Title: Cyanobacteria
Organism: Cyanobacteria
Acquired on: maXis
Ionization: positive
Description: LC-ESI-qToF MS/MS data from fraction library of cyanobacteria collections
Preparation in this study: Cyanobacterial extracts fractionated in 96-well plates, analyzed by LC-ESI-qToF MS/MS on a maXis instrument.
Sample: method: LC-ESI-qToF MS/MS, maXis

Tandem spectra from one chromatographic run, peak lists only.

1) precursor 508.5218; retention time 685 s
ProductMz | Int.
--- | ---
146.118 | 50.0
149.127 | 50.0
158.968 | 52.3
234.919 | 58.0
256.269 | 73.9
256.307 | 100.0
265.246 | 54.6
282.321 | 68.2
284.335 | 50.0
300.018 | 65.9
341.734 | 56.8
437.247 | 44.3
439.151 | 75.0
440.964 | 44.3
441.299 | 52.3
442.290 | 80.7
450.499 | 45.5
474.793 | 46.6
493.498 | 45.5
505.321 | 55.7
506.396 | 47.7
506.523 | 62.5

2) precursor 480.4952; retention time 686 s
ProductMz | Int.
--- | ---
226.959 | 33.2
233.229 | 20.1
243.101 | 15.7
275.698 | 19.2
284.304 | 16.6
315.168 | 23.1
353.948 | 21.8
361.008 | 15.3
411.100 | 17.9
414.116 | 21.4
425.831 | 19.2
436.233 | 19.2
440.659 | 19.2
441.299 | 100.0
442.298 | 28.8
443.312 | 14.4
446.288 | 21.4
478.479 | 16.2

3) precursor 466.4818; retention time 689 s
ProductMz | Int.
--- | ---
127.149 | 20.8
158.967 | 45.4
168.038 | 20.3
180.026 | 20.3
219.101 | 20.3
226.953 | 100.0
228.230 | 22.7
228.956 | 23.2
239.135 | 19.8
243.936 | 21.3
253.070 | 22.7
258.280 | 23.2
273.932 | 23.7
352.812 | 25.1
362.926 | 34.8
390.188 | 20.8
431.778 | 26.6
459.499 | 21.3
463.793 | 25.1
464.243 | 20.3
464.511 | 87.5
464.754 | 24.6

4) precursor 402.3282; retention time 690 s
ProductMz | Int.
--- | ---
106.080 | 29.1
121.080 | 39.0
132.080 | 74.5
133.086 | 29.1
150.092 | 100.0
175.038 | 34.8
200.970 | 32.6
211.914 | 41.9
226.961 | 32.6
253.096 | 26.9
289.202 | 28.4
317.902 | 27.7
318.250 | 34.0
321.868 | 29.1
325.873 | 34.0
374.370 | 31.2
398.148 | 32.6
399.205 | 49.6
399.261 | 31.9
400.180 | 28.4
400.314 | 58.2
400.375 | 32.6

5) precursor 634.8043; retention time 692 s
ProductMz | Int.
--- | ---
53.928 | 11.5
90.978 | 9.6
99.079 | 12.1
158.964 | 63.7
167.175 | 10.0
226.952 | 91.6
227.954 | 15.8
356.299 | 9.6
362.929 | 59.8
397.452 | 9.6
430.916 | 100.0
431.923 | 15.2
432.925 | 9.4
498.902 | 18.4
528.792 | 11.1
559.132 | 10.7
561.294 | 11.9
567.455 | 9.2
569.389 | 21.7
631.305 | 9.2
631.429 | 12.9
632.488 | 10.4

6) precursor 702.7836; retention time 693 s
ProductMz | Int.
--- | ---
157.968 | 8.1
158.965 | 49.9
159.970 | 11.2
226.953 | 94.2
260.890 | 8.3
306.945 | 8.5
362.927 | 23.7
363.921 | 10.6
423.820 | 11.2
430.912 | 100.0
432.922 | 15.8
498.903 | 37.6
500.383 | 11.9
521.170 | 8.1
566.886 | 18.7
570.384 | 10.8
583.878 | 8.5
692.682 | 8.5
697.037 | 14.3
698.504 | 16.4
699.983 | 22.7
700.486 | 8.5

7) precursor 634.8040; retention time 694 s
ProductMz | Int.
--- | ---
90.976 | 7.7
149.071 | 7.7
150.152 | 7.2
158.965 | 66.8
226.952 | 100.0
227.959 | 8.1
228.953 | 8.8
300.114 | 8.5
326.313 | 7.2
362.924 | 65.2
365.708 | 8.5
430.915 | 44.9
431.916 | 10.3
432.918 | 9.7
442.309 | 9.2
498.898 | 32.8
510.579 | 8.1
569.391 | 13.2
616.271 | 8.1
625.859 | 10.4
631.564 | 11.9
632.570 | 7.6

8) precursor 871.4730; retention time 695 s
ProductMz | Int.
--- | ---
158.966 | 5.5
226.953 | 21.0
362.928 | 7.3
430.917 | 11.0
498.911 | 3.6
505.200 | 4.4
519.239 | 4.3
533.251 | 25.9
534.254 | 12.1
535.264 | 7.3
566.891 | 4.4
591.894 | 3.3
592.055 | 3.5
592.265 | 46.2
593.275 | 100.0
594.278 | 40.0
595.284 | 7.9
634.871 | 3.5
669.510 | 3.7
869.326 | 3.4
869.614 | 3.9
871.469 | 3.8

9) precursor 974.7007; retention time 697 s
ProductMz | Int.
--- | ---
158.965 | 10.2
217.088 | 8.8
226.952 | 100.0
228.962 | 7.3
294.937 | 14.0
362.929 | 20.2
430.913 | 21.5
438.493 | 11.8
465.226 | 7.8
494.557 | 8.8
542.771 | 7.3
566.888 | 9.6
634.876 | 10.8
702.885 | 13.9
733.507 | 8.8
756.811 | 7.6
770.848 | 19.9
838.843 | 24.4
839.893 | 8.8
906.795 | 10.4
906.840 | 7.6
970.734 | 8.6

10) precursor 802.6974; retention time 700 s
ProductMz | Int.
--- | ---
158.968 | 20.8
226.952 | 100.0
256.973 | 7.6
305.900 | 8.2
318.206 | 7.8
321.860 | 10.1
352.832 | 7.5
357.148 | 7.1
362.928 | 21.9
430.916 | 16.0
494.570 | 7.5
496.597 | 7.8
498.902 | 23.8
551.373 | 7.6
566.905 | 6.9
566.952 | 7.1
570.398 | 8.0
577.451 | 10.1
634.875 | 13.5
636.883 | 12.3
702.514 | 7.3
786.690 | 8.2

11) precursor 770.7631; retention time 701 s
ProductMz | Int.
--- | ---
153.076 | 8.3
158.964 | 19.8
178.119 | 8.2
226.952 | 100.0
265.966 | 7.0
345.168 | 7.6
362.867 | 9.2
362.926 | 27.3
404.447 | 6.9
429.218 | 7.5
430.916 | 31.4
442.218 | 8.2
466.253 | 7.3
468.353 | 6.9
498.902 | 25.9
499.913 | 17.9
500.897 | 6.9
566.890 | 29.1
567.896 | 14.8
634.874 | 18.3
768.546 | 8.1
768.651 | 11.6

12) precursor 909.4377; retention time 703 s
ProductMz | Int.
--- | ---
158.965 | 24.2
200.961 | 11.3
221.871 | 11.5
226.952 | 100.0
294.947 | 20.9
362.928 | 41.0
371.061 | 10.4
430.913 | 25.4
494.578 | 28.7
498.904 | 17.6
566.887 | 13.9
634.879 | 18.4
663.294 | 18.4
664.320 | 13.3
702.848 | 25.6
702.891 | 11.5
770.848 | 23.0
859.723 | 10.4
888.577 | 12.5
905.566 | 19.1
906.573 | 14.8
907.687 | 11.3

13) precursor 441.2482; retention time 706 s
ProductMz | Int.
--- | ---
219.966 | 8.0
242.285 | 6.9
268.305 | 10.2
306.904 | 8.2
315.156 | 8.6
371.161 | 8.9
381.913 | 6.9
387.336 | 8.4
398.831 | 7.1
418.735 | 6.9
436.935 | 6.9
438.503 | 100.0
439.262 | 6.2
439.507 | 52.9

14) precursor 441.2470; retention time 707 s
ProductMz | Int.
--- | ---
158.965 | 6.6
184.891 | 3.7
227.048 | 3.6
243.838 | 3.7
258.284 | 3.9
269.272 | 5.3
277.025 | 3.8
315.160 | 7.6
316.166 | 3.7
331.126 | 3.5
333.182 | 3.9
371.171 | 4.1
372.169 | 5.3
419.885 | 4.1
433.195 | 4.0
438.276 | 5.8
438.506 | 100.0
439.158 | 3.6
439.253 | 4.4
439.285 | 5.7
439.398 | 3.6
439.509 | 85.4

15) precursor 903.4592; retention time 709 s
ProductMz | Int.
--- | ---
226.952 | 32.3
362.928 | 9.4
430.917 | 13.5
459.220 | 11.6
473.233 | 10.9
498.897 | 8.5
515.247 | 23.6
516.248 | 9.0
520.245 | 9.8
566.894 | 11.2
575.266 | 90.2
576.268 | 26.1
577.274 | 9.3
593.270 | 8.1
634.879 | 15.3
661.303 | 100.0
662.307 | 37.2
663.307 | 10.0
702.867 | 9.9
770.850 | 19.6
871.535 | 8.1
901.584 | 13.2

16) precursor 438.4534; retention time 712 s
ProductMz | Int.
--- | ---
68.991 | 71.7
177.016 | 58.4
276.141 | 61.7
284.331 | 58.4
296.134 | 100.0
301.174 | 66.7
303.187 | 78.3
315.147 | 81.7
371.183 | 76.7
378.319 | 73.3
398.254 | 63.4
407.226 | 96.7
415.084 | 81.7
429.750 | 65.0
431.046 | 65.0
436.465 | 65.0
436.498 | 60.0

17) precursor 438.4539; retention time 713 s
ProductMz | Int.
--- | ---
106.955 | 66.7
158.963 | 81.5
214.249 | 77.8
233.034 | 75.9
252.175 | 68.5
320.861 | 100.0
361.317 | 85.2
390.869 | 72.2

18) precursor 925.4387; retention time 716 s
ProductMz | Int.
--- | ---
158.969 | 14.5
226.952 | 29.1
243.944 | 16.1
362.931 | 25.5
527.203 | 24.6
537.224 | 35.3
538.221 | 14.0
540.247 | 14.9
542.235 | 24.1
597.238 | 28.7
598.252 | 17.4
646.275 | 15.6
647.254 | 17.9
682.294 | 16.3
683.280 | 100.0
684.283 | 22.2
685.298 | 21.1
907.545 | 16.3
922.011 | 22.9
922.535 | 21.1
923.011 | 41.5
923.541 | 22.5

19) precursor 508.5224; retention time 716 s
ProductMz | Int.
--- | ---
97.102 | 58.4
158.805 | 55.8
165.166 | 70.1
254.253 | 51.9
256.265 | 55.8
263.140 | 51.9
270.320 | 66.2
284.321 | 50.6
293.967 | 54.5
316.809 | 64.9
347.803 | 55.8
352.899 | 50.6
362.927 | 50.6
363.811 | 58.4
436.008 | 51.9
441.151 | 66.2
441.304 | 100.0
452.402 | 53.2
453.804 | 63.6
460.246 | 66.2
506.611 | 62.3
506.664 | 53.2

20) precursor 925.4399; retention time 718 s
ProductMz | Int.
--- | ---
158.969 | 36.2
226.951 | 83.8
362.927 | 29.1
430.917 | 32.1
499.262 | 24.3
537.233 | 35.8
539.241 | 22.0
540.249 | 23.3
597.256 | 61.8
645.267 | 22.6
646.262 | 21.6
657.287 | 23.3
682.279 | 30.8
683.287 | 100.0
684.288 | 48.6
787.823 | 23.0
799.556 | 30.8
920.573 | 23.3
921.552 | 30.4
922.016 | 47.6
923.563 | 64.9
923.793 | 24.0

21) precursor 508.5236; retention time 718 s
ProductMz | Int.
--- | ---
160.110 | 57.5
226.952 | 61.7
247.867 | 57.5
254.285 | 64.4
256.298 | 100.0
270.315 | 56.2
271.307 | 52.1
294.948 | 69.8
304.000 | 61.7
312.115 | 54.8
325.815 | 60.3
356.845 | 72.6
371.146 | 57.5
441.300 | 63.0
442.305 | 53.4
443.308 | 54.8
447.922 | 74.0
469.340 | 52.1
493.570 | 53.4
505.519 | 52.1
505.828 | 54.8
506.535 | 60.3

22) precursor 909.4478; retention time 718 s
ProductMz | Int.
--- | ---
158.967 | 23.8
226.954 | 100.0
362.924 | 34.0
430.918 | 22.5
462.235 | 13.6
494.570 | 21.3
516.240 | 15.3
520.247 | 14.6
530.263 | 12.7
540.258 | 14.3
548.267 | 13.9
577.275 | 22.9
634.879 | 21.7
662.314 | 35.9
663.307 | 53.5
702.860 | 23.1
770.838 | 19.7
838.835 | 15.5
904.561 | 12.5
905.570 | 52.8
906.569 | 28.2
907.569 | 17.1

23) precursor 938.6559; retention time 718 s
ProductMz | Int.
--- | ---
90.976 | 9.8
158.963 | 9.4
226.953 | 100.0
294.940 | 16.1
335.216 | 9.8
362.924 | 13.7
369.897 | 10.4
404.917 | 10.0
430.917 | 23.1
453.220 | 9.6
498.911 | 14.5
522.592 | 15.9
523.612 | 10.4
566.891 | 19.4
634.878 | 15.9
658.234 | 10.0
702.870 | 12.9
770.826 | 14.7
934.568 | 13.9
935.545 | 11.7
935.652 | 9.8
936.556 | 11.2

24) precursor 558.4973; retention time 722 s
ProductMz | Int.
--- | ---
158.967 | 35.9
174.959 | 21.7
216.932 | 44.3
218.921 | 30.1
226.951 | 100.0
270.973 | 22.6
294.944 | 28.8
301.257 | 19.5
326.811 | 19.5
354.854 | 24.4
354.881 | 20.8
362.927 | 26.6
418.812 | 20.4
420.884 | 45.1
422.879 | 21.2
430.917 | 37.2
465.356 | 22.1
482.200 | 22.1
490.867 | 20.8
537.350 | 23.5
555.545 | 20.8
556.693 | 23.9

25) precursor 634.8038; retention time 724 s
ProductMz | Int.
--- | ---
158.966 | 56.1
202.100 | 8.9
226.952 | 100.0
227.958 | 12.4
230.045 | 7.5
264.126 | 7.0
270.281 | 8.1
279.086 | 8.4
310.310 | 7.3
362.928 | 64.6
363.933 | 10.8
377.055 | 7.9
415.892 | 8.3
430.916 | 52.4
430.975 | 7.1
431.915 | 7.8
498.905 | 28.1
499.263 | 7.3
499.899 | 10.3
566.888 | 7.3
566.933 | 9.8
569.374 | 7.0

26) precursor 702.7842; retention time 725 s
ProductMz | Int.
--- | ---
90.978 | 6.7
158.966 | 38.4
160.972 | 7.3
226.952 | 75.7
227.957 | 11.1
309.133 | 8.1
315.147 | 6.5
362.928 | 29.9
363.942 | 6.0
430.915 | 100.0
495.588 | 6.6
498.901 | 22.9
502.971 | 6.6
561.125 | 6.0
566.890 | 29.6
566.944 | 6.7
567.888 | 7.0
581.760 | 6.0
634.913 | 6.2
689.612 | 6.3
699.709 | 6.2
700.781 | 9.5

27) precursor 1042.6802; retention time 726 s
ProductMz | Int.
--- | ---
161.797 | 8.2
226.954 | 100.0
294.939 | 10.4
362.932 | 43.2
363.933 | 10.7
430.916 | 25.4
431.917 | 8.4
437.181 | 9.8
494.571 | 18.8
498.908 | 17.4
566.880 | 8.8
625.249 | 9.2
634.864 | 13.5
770.852 | 25.6
818.694 | 9.8
903.789 | 9.0
906.825 | 43.8
907.846 | 9.0
911.862 | 9.2
954.329 | 8.8
963.297 | 9.6
974.804 | 11.7

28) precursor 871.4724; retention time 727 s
ProductMz | Int.
--- | ---
158.965 | 7.5
160.082 | 2.9
226.952 | 24.1
277.184 | 2.9
362.927 | 8.7
368.905 | 3.0
430.917 | 9.4
459.219 | 3.9
462.239 | 3.0
498.892 | 4.1
503.234 | 4.2
519.238 | 2.9
533.255 | 25.6
534.263 | 7.6
547.274 | 3.0
566.887 | 7.3
575.265 | 2.9
592.269 | 47.1
593.276 | 100.0
593.345 | 4.2
594.277 | 33.2
595.285 | 9.1

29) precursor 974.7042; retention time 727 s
ProductMz | Int.
--- | ---
224.127 | 9.0
226.952 | 100.0
294.943 | 33.0
362.928 | 24.8
363.937 | 10.8
365.081 | 8.2
430.849 | 7.6
430.915 | 29.0
438.503 | 8.5
442.305 | 10.5
481.426 | 7.3
498.898 | 9.0
566.888 | 12.8
580.225 | 7.3
634.877 | 8.6
639.177 | 7.0
702.867 | 20.5
703.866 | 7.3
770.851 | 21.1
838.847 | 20.8
839.818 | 7.0
971.662 | 10.6

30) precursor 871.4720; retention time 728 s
ProductMz | Int.
--- | ---
158.963 | 11.2
226.952 | 56.2
294.931 | 4.6
362.928 | 18.7
430.912 | 30.7
431.912 | 6.4
494.566 | 5.6
498.907 | 17.3
499.916 | 4.5
533.251 | 25.9
534.261 | 10.3
566.890 | 22.2
567.885 | 4.8
592.267 | 35.9
593.271 | 100.0
594.277 | 52.5
595.278 | 11.8
634.882 | 9.5
702.864 | 9.0
770.856 | 5.7
838.828 | 4.1
868.558 | 7.1

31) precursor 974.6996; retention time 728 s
ProductMz | Int.
--- | ---
146.118 | 8.0
163.001 | 6.9
170.974 | 6.8
174.956 | 6.6
226.951 | 100.0
294.946 | 10.8
360.145 | 6.8
362.926 | 29.3
363.920 | 8.1
430.910 | 19.6
498.894 | 8.9
634.867 | 9.2
702.869 | 34.4
703.871 | 7.3
770.851 | 31.1
771.856 | 10.4
804.836 | 6.8
838.839 | 11.6
839.865 | 8.8
906.822 | 9.7
909.582 | 7.6
972.702 | 8.4

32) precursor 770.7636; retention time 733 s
ProductMz | Int.
--- | ---
124.839 | 8.5
158.966 | 36.9
193.971 | 8.7
199.190 | 7.3
213.257 | 9.0
226.953 | 100.0
243.952 | 8.7
292.992 | 8.7
357.221 | 6.6
362.929 | 14.9
430.916 | 47.0
431.912 | 12.8
498.902 | 45.3
518.422 | 7.4
566.884 | 23.6
568.396 | 8.1
568.913 | 12.3
588.318 | 9.2
631.782 | 8.9
634.877 | 22.2
635.991 | 6.6
766.644 | 11.4

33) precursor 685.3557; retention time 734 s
ProductMz | Int.
--- | ---
120.083 | 30.5
151.133 | 32.5
175.953 | 27.9
226.952 | 100.0
302.208 | 28.6
357.168 | 28.6
362.928 | 41.6
420.814 | 29.2
430.915 | 82.5
432.093 | 31.8
566.896 | 46.1
610.402 | 31.2
616.663 | 33.8
628.877 | 27.9
634.889 | 40.3
665.457 | 28.6
666.609 | 29.2
672.367 | 29.2
682.490 | 35.7
682.584 | 41.6
682.623 | 39.0
683.653 | 49.3

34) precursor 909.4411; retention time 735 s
ProductMz | Int.
--- | ---
158.967 | 13.8
226.952 | 100.0
227.957 | 24.6
249.159 | 11.8
362.927 | 33.5
430.913 | 19.5
494.563 | 28.3
498.909 | 19.7
519.244 | 12.5
535.270 | 10.0
576.268 | 10.3
634.876 | 29.7
635.278 | 10.6
635.884 | 13.2
663.283 | 12.2
702.876 | 23.2
703.863 | 10.0
771.844 | 14.9
838.836 | 10.0
904.565 | 13.7
905.563 | 22.3
906.570 | 12.6

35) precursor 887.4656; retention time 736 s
ProductMz | Int.
--- | ---
95.088 | 20.9
226.952 | 85.6
229.167 | 19.6
278.093 | 24.4
362.925 | 39.6
410.200 | 19.6
466.535 | 28.7
539.247 | 32.2
549.247 | 29.1
560.234 | 28.3
561.241 | 22.6
583.881 | 21.3
591.260 | 27.0
607.286 | 100.0
608.301 | 36.5
609.271 | 21.3
720.599 | 19.6
827.540 | 50.9
847.823 | 20.9
857.711 | 21.7
874.770 | 21.3
885.566 | 47.0

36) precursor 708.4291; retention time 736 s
ProductMz | Int.
--- | ---
158.963 | 14.7
226.951 | 17.5
363.185 | 12.2
367.187 | 9.4
430.916 | 13.6
431.940 | 11.0
432.942 | 9.6
439.213 | 12.0
495.267 | 82.3
496.266 | 25.9
497.272 | 17.1
551.329 | 36.2
552.328 | 27.5
553.334 | 9.6
570.875 | 10.4
607.395 | 21.6
663.452 | 100.0
664.460 | 17.1
665.454 | 12.6
693.633 | 9.6
706.135 | 13.4
706.458 | 12.4

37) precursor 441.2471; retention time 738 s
ProductMz | Int.
--- | ---
146.128 | 37.4
171.022 | 38.2
226.959 | 38.9
264.129 | 36.6
286.318 | 35.9
306.897 | 28.2
315.157 | 32.8
353.674 | 42.0
371.188 | 32.1
377.388 | 29.8
389.215 | 42.0
411.141 | 30.5
422.429 | 34.3
436.936 | 28.2
437.423 | 49.6
438.220 | 43.5
438.255 | 28.2
438.456 | 27.5
438.502 | 88.5
439.277 | 48.1
439.507 | 100.0

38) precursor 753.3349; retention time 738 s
ProductMz | Int.
--- | ---
226.952 | 20.5
247.140 | 12.6
320.177 | 10.5
362.933 | 10.7
431.909 | 10.3
488.814 | 10.7
496.284 | 9.2
499.918 | 9.4
607.391 | 14.1
634.870 | 14.1
685.432 | 100.0
686.444 | 54.9
687.437 | 27.1
709.370 | 16.0
710.385 | 28.0
711.396 | 14.3
712.366 | 12.8
726.044 | 9.4
749.524 | 11.5
750.598 | 10.5
751.515 | 16.2
751.629 | 15.6

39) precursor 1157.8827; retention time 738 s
ProductMz | Int.
--- | ---
151.889 | 9.1
158.968 | 10.8
226.955 | 17.7
362.897 | 8.0
362.933 | 26.9
420.880 | 7.3
430.918 | 9.0
448.524 | 9.6
494.568 | 100.0
495.569 | 67.8
496.548 | 12.4
496.579 | 14.3
498.898 | 13.4
537.276 | 7.6
561.455 | 7.8
596.866 | 8.5
701.403 | 10.3
728.761 | 8.3
770.875 | 7.6
906.910 | 8.0
991.773 | 8.0
992.935 | 7.8

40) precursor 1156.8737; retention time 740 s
ProductMz | Int.
--- | ---
226.952 | 29.4
270.991 | 11.4
362.925 | 9.8
387.176 | 6.6
420.872 | 6.6
429.223 | 6.9
430.917 | 9.3
483.267 | 6.8
492.549 | 7.9
494.567 | 100.0
495.569 | 47.3
496.579 | 13.7
498.898 | 16.1
499.927 | 6.9
509.946 | 7.1
540.812 | 6.9
623.245 | 8.0
703.890 | 6.9
810.565 | 7.6
982.720 | 8.2
1108.792 | 6.6
1153.726 | 6.9

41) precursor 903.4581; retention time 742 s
ProductMz | Int.
--- | ---
226.954 | 100.0
362.929 | 31.6
430.920 | 23.2
460.224 | 15.1
492.255 | 13.8
498.903 | 20.5
515.247 | 15.5
519.240 | 12.8
520.247 | 31.9
566.894 | 22.7
575.270 | 30.6
591.272 | 15.3
592.266 | 17.4
606.283 | 38.7
607.286 | 15.3
634.877 | 38.6
661.309 | 35.3
662.299 | 24.6
702.870 | 37.5
770.855 | 27.2
838.845 | 14.5
901.555 | 24.4

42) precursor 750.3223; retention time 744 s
ProductMz | Int.
--- | ---
60.901 | 7.8
146.114 | 6.9
158.966 | 12.5
226.951 | 24.2
355.143 | 7.3
430.925 | 10.9
432.279 | 6.9
460.294 | 7.5
474.963 | 6.9
494.572 | 8.3
552.520 | 7.3
566.885 | 7.8
653.313 | 11.8
685.437 | 28.6
686.433 | 10.2
694.341 | 11.0
709.382 | 100.0
710.382 | 53.8
711.381 | 50.8
712.379 | 37.2
746.840 | 12.8
747.847 | 16.5

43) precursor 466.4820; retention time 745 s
ProductMz | Int.
--- | ---
132.125 | 22.9
146.121 | 18.7
158.965 | 40.1
226.953 | 100.0
227.958 | 50.4
242.291 | 18.3
243.936 | 16.8
265.966 | 24.4
270.319 | 26.0
293.182 | 17.9
320.337 | 17.2
327.023 | 16.4
329.009 | 18.7
330.245 | 16.8
355.004 | 16.4
362.917 | 16.4
371.428 | 18.7
386.712 | 16.8
400.219 | 17.9
430.921 | 45.0
464.011 | 16.8
464.792 | 24.4

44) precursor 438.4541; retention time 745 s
ProductMz | Int.
--- | ---
121.108 | 74.2
245.153 | 61.3
351.789 | 61.3
419.386 | 64.5
432.279 | 61.3
436.851 | 100.0

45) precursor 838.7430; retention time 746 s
ProductMz | Int.
--- | ---
158.965 | 18.2
175.124 | 5.3
226.953 | 100.0
294.942 | 6.5
362.928 | 21.0
430.914 | 53.2
431.913 | 4.9
432.921 | 5.7
441.293 | 4.9
498.899 | 13.5
498.987 | 4.8
499.898 | 7.7
566.887 | 48.9
568.891 | 4.7
634.874 | 28.9
635.892 | 11.3
702.869 | 48.3
703.864 | 6.1
704.869 | 9.2
770.841 | 19.0
771.868 | 4.5
834.652 | 4.5

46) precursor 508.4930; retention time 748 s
ProductMz | Int.
--- | ---
145.141 | 21.6
168.064 | 32.1
226.951 | 73.5
256.268 | 72.8
257.273 | 46.9
270.316 | 44.5
284.313 | 37.0
355.368 | 30.9
372.170 | 24.1
373.168 | 26.5
441.295 | 100.0
453.787 | 27.2
471.792 | 24.7
488.524 | 25.9
505.321 | 44.5
505.517 | 25.3
506.535 | 27.8
506.888 | 22.2

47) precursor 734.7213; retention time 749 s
ProductMz | Int.
--- | ---
158.966 | 48.5
226.953 | 100.0
252.877 | 8.6
285.941 | 8.3
286.911 | 7.7
362.925 | 37.2
413.885 | 7.5
430.914 | 51.9
431.917 | 9.4
436.810 | 8.5
451.373 | 8.5
493.719 | 8.5
494.563 | 8.1
498.902 | 22.6
566.893 | 13.2
590.458 | 8.5
634.871 | 13.7
702.856 | 11.8
731.653 | 8.8
732.660 | 7.9
732.746 | 8.1
732.825 | 9.8

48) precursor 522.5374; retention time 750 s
ProductMz | Int.
--- | ---
163.187 | 44.2
216.920 | 45.2
252.879 | 70.2
252.968 | 41.3
253.761 | 50.0
270.317 | 100.0
278.780 | 41.3
314.136 | 52.9
317.911 | 44.2
318.387 | 50.0
328.099 | 45.2
330.834 | 42.3
337.852 | 47.1
354.921 | 41.3
388.860 | 83.7
430.916 | 66.3
457.828 | 41.3
464.526 | 87.5
519.577 | 78.9
520.327 | 69.2
520.494 | 47.1
520.584 | 83.7

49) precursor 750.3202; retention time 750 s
ProductMz | Int.
--- | ---
226.949 | 1.9
294.938 | 2.0
388.848 | 2.4
430.924 | 2.5
514.923 | 1.9
566.545 | 1.8
631.431 | 2.1
655.314 | 2.6
685.429 | 2.3
693.345 | 9.4
695.344 | 2.9
702.867 | 1.9
709.377 | 100.0
709.527 | 1.9
710.382 | 39.9
711.268 | 1.8
711.378 | 49.1
712.383 | 19.8
713.383 | 5.4
746.843 | 4.4
747.849 | 2.0
748.585 | 1.9
